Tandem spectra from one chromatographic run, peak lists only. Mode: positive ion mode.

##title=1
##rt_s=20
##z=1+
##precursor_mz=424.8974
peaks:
90.9773(1.000)
106.9510(0.013)
152.9587(0.022)
158.9643(0.019)
220.9343(0.767)
288.9221(0.459)
365.0988(0.016)

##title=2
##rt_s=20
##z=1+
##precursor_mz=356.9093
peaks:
90.9773(1.000)
106.9512(0.026)
136.0481(0.019)
148.9260(0.014)
220.9348(0.842)
244.0792(0.010)
288.9221(0.345)
288.9733(0.012)
289.0405(0.015)

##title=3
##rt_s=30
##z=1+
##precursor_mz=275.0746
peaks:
115.0374(0.026)
119.0513(0.009)
147.1266(0.009)
159.0279(0.161)
207.0245(0.011)
275.0741(1.000)

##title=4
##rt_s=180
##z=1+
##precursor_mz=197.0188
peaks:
88.0522(0.044)
109.0655(0.052)
131.9568(0.051)
137.0597(0.057)
151.0873(0.089)
151.1122(0.058)
151.1232(0.080)
179.0815(0.101)
179.1184(0.138)
197.0188(1.000)

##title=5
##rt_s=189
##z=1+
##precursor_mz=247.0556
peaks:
90.9768(0.015)
124.0872(0.226)
201.0492(0.035)
229.0448(0.211)
247.0554(1.000)

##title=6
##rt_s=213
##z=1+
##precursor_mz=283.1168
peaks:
81.0705(0.153)
89.0605(0.025)
95.0862(0.146)
107.9541(0.016)
135.0917(0.045)
137.1326(0.223)
155.1432(0.116)
247.0997(0.026)
265.1074(0.472)
283.1156(1.000)

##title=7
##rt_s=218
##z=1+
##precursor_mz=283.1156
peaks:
123.0427(0.013)
177.1387(0.059)
184.1334(0.031)
201.0868(0.015)
219.1493(0.016)
223.1443(0.019)
232.9289(0.013)
237.1609(0.016)
245.2902(0.012)
247.1443(0.185)
265.1061(0.062)
265.1555(0.183)
265.1882(0.027)
283.1158(1.000)

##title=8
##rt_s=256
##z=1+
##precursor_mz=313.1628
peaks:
84.9608(0.013)
120.0812(0.193)
166.0872(0.015)
174.9004(0.019)
192.9119(0.020)
220.9065(0.017)
230.8891(0.014)
248.8997(0.068)
259.1832(0.015)
266.9113(0.041)
277.1911(0.023)
295.1512(0.065)
295.2027(0.038)
313.1623(1.000)

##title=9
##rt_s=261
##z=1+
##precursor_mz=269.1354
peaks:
88.8874(0.014)
101.0135(0.017)
108.0454(0.019)
178.1244(0.020)
206.1175(0.075)
233.1644(0.038)
251.1750(0.120)
269.1360(1.000)

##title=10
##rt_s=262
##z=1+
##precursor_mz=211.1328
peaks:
79.0549(0.319)
81.0341(1.000)
81.0705(0.266)
83.0497(0.431)
83.0862(0.494)
91.0549(0.256)
93.0705(0.193)
95.0498(0.619)
95.0859(0.097)
97.0654(0.779)
97.1022(0.102)
105.0704(0.280)
107.0499(0.076)
107.0865(0.103)
109.0654(0.099)
111.0809(0.233)
119.0860(0.354)
121.1020(0.126)
129.0702(0.209)
131.0861(0.229)
133.1015(0.294)
147.1170(0.264)
149.0968(0.128)
157.1012(0.349)
165.1292(0.100)
175.1122(0.350)
193.1224(0.958)
211.1322(0.708)

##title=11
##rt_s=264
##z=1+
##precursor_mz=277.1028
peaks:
79.0552(0.014)
81.0707(0.032)
84.9604(0.046)
107.0497(0.017)
109.0657(0.013)
111.0447(0.028)
111.0808(0.020)
121.0652(0.089)
133.1014(0.017)
145.1016(0.035)
149.1334(0.025)
159.1172(0.043)
169.1023(0.032)
177.1281(0.046)
187.1123(0.060)
195.1382(0.053)
201.1387(0.014)
205.1222(0.111)
212.9466(0.137)
223.1333(0.060)
230.9569(0.097)
241.0828(0.018)
241.1437(0.157)
259.0921(1.000)
259.1140(0.037)
277.1012(0.112)

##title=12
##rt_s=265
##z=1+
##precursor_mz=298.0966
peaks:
154.1227(0.012)
155.1265(0.024)
182.1170(0.013)
195.0698(0.013)
199.0641(0.015)
211.0646(0.081)
213.0800(0.203)
229.0749(0.927)
231.0902(0.122)
232.9284(0.020)
239.0601(0.017)
247.0855(0.335)
252.0928(0.019)
257.0699(0.239)
275.0803(1.000)
293.0909(0.091)
298.0959(0.026)

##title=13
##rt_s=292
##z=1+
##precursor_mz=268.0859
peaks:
153.0224(0.013)
171.0331(0.085)
183.0323(0.012)
189.0438(0.048)
209.0488(0.086)
227.0593(0.544)
245.0699(1.000)
250.0748(0.013)
263.0805(0.411)
268.0859(0.031)

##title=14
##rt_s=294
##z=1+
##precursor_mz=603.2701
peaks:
93.9753(0.019)
157.9210(0.017)
227.0588(0.161)
245.0699(0.754)
255.0593(0.055)
263.0804(0.416)
307.3051(0.023)
334.2040(0.019)
347.2566(0.018)
415.1646(1.000)
442.5370(0.020)
542.3138(0.020)

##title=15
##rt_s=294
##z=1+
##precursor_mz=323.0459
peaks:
90.9771(0.030)
101.0603(0.010)
255.0581(1.000)
259.0468(0.031)
277.1998(0.012)
279.2074(0.026)
287.1638(0.017)
305.1774(0.024)
305.2222(0.117)
323.0449(0.015)

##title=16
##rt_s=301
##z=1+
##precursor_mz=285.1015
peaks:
100.0194(0.027)
161.1318(0.028)
194.1808(0.028)
223.1006(0.089)
241.1113(0.763)
242.0609(0.025)
259.1219(0.390)
267.0905(0.197)
285.1010(1.000)

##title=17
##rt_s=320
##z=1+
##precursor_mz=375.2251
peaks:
77.0667(0.007)
79.0550(0.006)
81.0705(0.008)
95.0492(0.006)
95.0860(0.013)
99.0810(0.007)
107.0863(0.007)
109.1016(0.008)
144.0728(0.006)
147.1171(0.009)
151.1114(0.014)
159.1168(0.009)
169.1013(0.007)
171.1176(0.008)
172.1202(0.012)
212.1516(0.022)
229.1595(0.021)
230.1625(0.148)
252.0251(0.006)
275.1677(0.012)
276.1678(0.236)
276.1983(0.013)
321.2212(0.009)
339.2318(0.025)
357.2423(0.018)
358.1412(0.023)
375.2258(1.000)

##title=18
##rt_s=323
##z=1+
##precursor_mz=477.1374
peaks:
83.9634(0.016)
89.0604(0.038)
130.0503(0.022)
133.0860(0.027)
176.8430(0.018)
283.0904(0.025)
285.1158(0.082)
303.1267(0.056)
331.1224(0.252)
345.1007(0.028)
349.1325(0.659)
367.1433(1.000)
372.1477(0.047)
413.0943(0.124)
431.1052(0.381)
436.1106(0.043)
454.1203(0.035)

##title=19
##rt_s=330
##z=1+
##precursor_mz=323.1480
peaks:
79.0032(0.009)
125.0963(0.012)
126.0172(0.009)
153.1389(0.136)
188.0324(0.010)
235.9452(0.009)
287.2113(0.011)
305.1746(0.016)
305.2227(0.107)
323.1469(1.000)

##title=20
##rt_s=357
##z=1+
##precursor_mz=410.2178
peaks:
81.0706(0.077)
93.0705(0.050)
95.0861(0.080)
97.1018(0.035)
99.0809(0.041)
105.0698(0.041)
107.0860(0.038)
116.0711(0.096)
119.0863(0.039)
133.1013(0.041)
137.0962(0.078)
139.1118(0.044)
151.1119(0.038)
159.1170(0.041)
168.1385(0.423)
177.1272(0.055)
194.1165(0.046)
196.1336(0.745)
275.2004(0.104)
277.2166(0.253)
293.2121(0.164)
295.1997(0.052)
306.2054(0.038)
310.6776(0.035)
330.2053(0.040)
364.2105(0.059)
392.2067(0.081)
410.2149(1.000)

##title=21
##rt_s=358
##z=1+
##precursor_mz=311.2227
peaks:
79.0549(0.177)
81.0706(0.229)
83.0862(0.219)
91.0547(0.150)
93.0707(0.226)
95.0498(0.146)
95.0862(0.237)
97.1018(0.196)
99.0810(0.184)
107.0860(0.230)
109.1016(0.216)
111.0810(0.149)
119.0859(0.152)
125.0963(0.191)
131.0857(0.173)
133.1017(0.224)
139.1119(0.167)
145.1012(0.145)
149.0964(0.128)
151.1121(0.231)
156.0116(0.182)
156.0770(0.208)
161.0964(0.226)
163.1118(0.146)
165.1274(0.125)
257.1906(0.222)
275.2011(0.547)
293.2133(1.000)

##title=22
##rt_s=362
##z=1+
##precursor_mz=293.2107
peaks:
79.0551(0.129)
81.0343(0.099)
81.0705(0.238)
91.0551(0.126)
93.0708(0.182)
95.0498(0.440)
95.0862(0.278)
99.0813(0.100)
105.0707(0.187)
107.0865(0.156)
109.1019(0.159)
119.0865(0.188)
121.1021(0.142)
123.0810(0.109)
131.0862(0.148)
133.1018(0.176)
145.1012(0.213)
149.0964(0.257)
151.1119(0.799)
159.1177(0.191)
163.1121(0.300)
177.1281(0.170)
223.1342(0.153)
229.0754(0.127)
257.1917(0.168)
275.1665(0.106)
275.2018(0.589)
293.2074(1.000)

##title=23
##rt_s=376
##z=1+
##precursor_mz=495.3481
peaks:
80.0617(0.011)
169.8194(0.009)
176.8275(0.009)
191.1557(0.014)
237.1611(0.037)
263.9133(0.010)
266.9600(0.009)
292.3267(0.011)
293.2226(0.069)
323.2350(0.012)
331.2384(0.014)
349.2518(0.017)
421.2708(0.015)
427.2665(0.040)
459.3239(0.126)
477.3340(0.392)
495.3446(1.000)

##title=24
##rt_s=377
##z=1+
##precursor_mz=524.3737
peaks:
118.0657(0.012)
133.0323(0.016)
148.1446(0.010)
237.1605(0.044)
281.2232(0.015)
293.2234(0.039)
295.2379(0.033)
307.2418(0.016)
365.2449(0.031)
367.2592(0.025)
374.9579(0.011)
410.2773(0.011)
461.3391(0.128)
478.3647(0.241)
478.4272(0.019)
479.3484(0.059)
496.3749(0.324)
506.2940(0.021)
506.3611(0.198)
524.3704(1.000)

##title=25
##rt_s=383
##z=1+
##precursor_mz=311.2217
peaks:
79.0549(0.133)
81.0704(0.378)
83.0862(0.171)
85.0290(0.161)
93.0705(0.210)
95.0496(0.191)
95.0862(0.384)
97.1018(0.227)
99.0809(0.177)
105.0703(0.129)
107.0859(0.342)
109.1018(0.291)
119.0862(0.225)
121.1014(0.222)
125.0962(0.308)
133.1015(0.150)
135.1169(0.153)
139.1119(0.271)
145.1017(0.171)
149.0966(0.127)
151.1119(0.278)
159.1174(0.163)
163.1121(0.287)
177.1277(0.210)
229.1955(0.134)
257.1907(0.179)
275.2007(0.772)
293.2109(1.000)

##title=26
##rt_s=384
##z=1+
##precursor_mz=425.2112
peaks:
81.0707(0.015)
90.9774(0.063)
93.0705(0.018)
95.0861(0.022)
99.0811(0.013)
119.0859(0.019)
121.1018(0.024)
131.0864(0.014)
139.1122(0.022)
157.1014(0.012)
159.1176(0.014)
195.1001(0.034)
220.9345(0.070)
227.1796(0.019)
235.1312(0.017)
288.9222(0.038)
307.1857(0.012)
317.2088(0.062)
327.2306(0.012)
335.2195(1.000)
353.2489(0.062)
354.2475(0.015)
371.2585(0.057)
372.2624(0.022)
389.2681(0.029)
407.2872(0.020)
407.3333(0.011)
425.2114(0.238)

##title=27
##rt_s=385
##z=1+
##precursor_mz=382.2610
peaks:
182.1161(0.022)
209.1157(0.060)
223.1308(0.081)
238.1422(0.025)
247.1304(0.017)
253.1416(0.022)
308.7863(0.016)
329.1443(0.017)
346.2032(0.027)
364.2472(0.259)
365.2302(0.111)
382.2584(1.000)

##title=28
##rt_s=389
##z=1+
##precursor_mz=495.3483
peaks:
81.0708(0.013)
93.0703(0.015)
122.0967(0.158)
168.1191(0.015)
173.1166(0.016)
176.1079(0.041)
194.1185(0.066)
232.1523(0.013)
237.1599(0.026)
264.1960(0.427)
291.2087(0.018)
300.1970(0.019)
323.2357(0.033)
336.2173(0.391)
377.2458(0.019)
459.3208(0.118)
477.2561(0.017)
477.3333(0.473)
478.3188(0.022)
495.3448(1.000)

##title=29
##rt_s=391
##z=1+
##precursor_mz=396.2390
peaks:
97.1020(0.015)
99.0810(0.018)
107.0855(0.015)
119.0855(0.016)
123.9510(0.016)
135.0801(0.016)
141.1364(0.014)
157.9810(0.014)
162.1967(0.018)
195.0990(0.024)
208.1335(0.041)
226.1441(0.017)
233.1138(0.016)
315.1956(0.018)
333.2044(0.084)
342.2063(0.028)
351.2142(0.029)
360.2180(0.034)
364.2115(0.021)
378.1827(0.023)
378.2269(0.362)
378.2743(0.033)
396.2358(1.000)

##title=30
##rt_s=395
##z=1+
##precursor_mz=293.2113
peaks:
79.0546(0.108)
81.0337(0.080)
81.0706(0.171)
91.0543(0.115)
93.0700(0.118)
95.0498(0.459)
95.0863(0.157)
99.0804(0.093)
105.0703(0.072)
107.0859(0.135)
119.0853(0.110)
121.1009(0.111)
123.0802(0.112)
133.1006(0.124)
137.0956(0.090)
145.1005(0.098)
149.0958(0.195)
151.1121(0.600)
159.1173(0.129)
163.1124(0.193)
165.1266(0.095)
177.1265(0.122)
214.1100(0.085)
223.1320(0.191)
232.1210(0.082)
241.1256(0.103)
275.2001(0.355)
293.2095(1.000)

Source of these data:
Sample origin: Mus musculus
Mass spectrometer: Q Exactive
Study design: Mice were fed a normal, iron-enriched (0.6% Fe) or iron-depleted diet for about three months. Fecal metabolites were tracked over time to see how dietary iron changes the gut metabolome.
This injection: extract: methanol-water (4:1); method: C18 reverse phase, positive ESI, Q Exactive; material: feces; health: healthy
Dataset: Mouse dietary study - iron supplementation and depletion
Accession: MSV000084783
